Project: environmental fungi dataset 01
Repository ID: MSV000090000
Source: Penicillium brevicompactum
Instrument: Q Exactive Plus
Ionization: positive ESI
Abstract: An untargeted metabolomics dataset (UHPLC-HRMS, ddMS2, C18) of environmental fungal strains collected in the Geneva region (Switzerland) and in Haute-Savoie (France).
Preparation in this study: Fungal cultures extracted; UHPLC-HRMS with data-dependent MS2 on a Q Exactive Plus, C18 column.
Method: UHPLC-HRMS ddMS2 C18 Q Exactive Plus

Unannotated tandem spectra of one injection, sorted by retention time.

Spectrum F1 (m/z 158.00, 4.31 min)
mass	125.0028	97.0082	106.9924	78.9977	139.0184	148.0188	158.0030	102.0921	121.0077
intensity	100	48	27	16	5	3	3	2	2

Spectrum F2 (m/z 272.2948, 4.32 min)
mass	272.2950	62.0610	57.0708	71.0863	85.1018
intensity	100	12	10	5	2

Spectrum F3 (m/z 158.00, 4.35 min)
mass	125.0028	97.0082	106.9925	78.9977	139.0185	148.0186	102.0919	158.0032	111.0238
intensity	100	51	29	14	5	3	3	2	2

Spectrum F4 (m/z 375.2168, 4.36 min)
mass	207.0653	375.2167	247.0967	177.0547	357.2066	159.0443	95.0860	67.0551	137.1326	221.0813	103.0547	91.0548	203.1079	93.0702	109.1015	81.0707
intensity	100	71	64	38	35	33	33	9	7	3	3	3	2	2	2	2

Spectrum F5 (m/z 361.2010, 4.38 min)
mass	207.0653	361.2010	177.0548	159.0442	343.1906	247.0965	91.0548	123.1171	95.0862	103.0548	221.0810	66.0090	293.0955	109.1017	131.0496	81.0703	135.0805
intensity	100	49	42	35	33	17	9	9	7	7	4	3	3	3	3	2	2

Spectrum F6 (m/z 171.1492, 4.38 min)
mass	171.1493	89.0716	72.0452	83.0863	55.0551	148.0182	97.0080	69.0705	84.0451	130.0079	120.0241	144.9660	125.0963	88.9529	126.9556	94.0612
intensity	100	61	57	16	11	5	3	3	2	2	2	2	1	1	1	1

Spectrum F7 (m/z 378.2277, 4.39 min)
mass	207.0654	361.2010	343.1911	177.0549	159.0442	247.0967	123.1171	95.0861	91.0548	221.0813	361.1568	103.0548
intensity	100	67	29	28	28	14	9	7	7	3	3	3

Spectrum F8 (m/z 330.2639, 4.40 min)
mass	165.1275	277.2165	183.1381	147.1170	81.0706	295.2269	151.1119	95.0861	99.0811	67.0551	71.0864	123.1169	105.0705	313.2374	259.2060	163.1120	119.0859	69.0709	79.0550	121.1014	91.0548	93.0704	107.0860	83.0862	161.1319	179.1434	241.1947	145.1015
intensity	100	96	87	83	75	56	40	35	33	30	30	30	28	27	24	23	21	19	19	18	18	16	14	12	11	11	11	11

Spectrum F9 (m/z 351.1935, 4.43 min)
mass	351.1925	239.0961	257.1057	56.9657	221.0856
intensity	100	23	8	2	1

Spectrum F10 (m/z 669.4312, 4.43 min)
mass	357.2014	227.1019	669.4317	335.2187
intensity	100	21	21	4

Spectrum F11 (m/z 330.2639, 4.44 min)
mass	277.2162	165.1277	183.1382	147.1170	81.0706	295.2266	151.1125	95.0860	313.2374	105.0703	99.0808	71.0862	121.1016	123.1170	113.0965	67.0549	79.0549	259.2057	91.0548	69.0707	163.1122	55.0550	83.0860	93.0704	119.0859	85.1020	109.0647	179.1429
intensity	100	99	84	59	58	45	32	30	27	26	23	22	18	16	11	11	10	9	8	8	8	8	7	7	6	6	6	5

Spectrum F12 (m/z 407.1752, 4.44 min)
mass	366.1492	255.0685	237.0578	165.9713	384.1601	55.9353	183.9817	238.0651	90.9484	72.9379	236.0494	256.0760	254.0599	113.9765	270.0557	131.9868	151.9763	155.9870	165.0002	197.1623	108.9589	189.0380	129.0718	114.1384
intensity	100	17	16	15	14	11	10	9	9	9	8	4	4	3	3	3	3	2	2	2	2	2	2	2
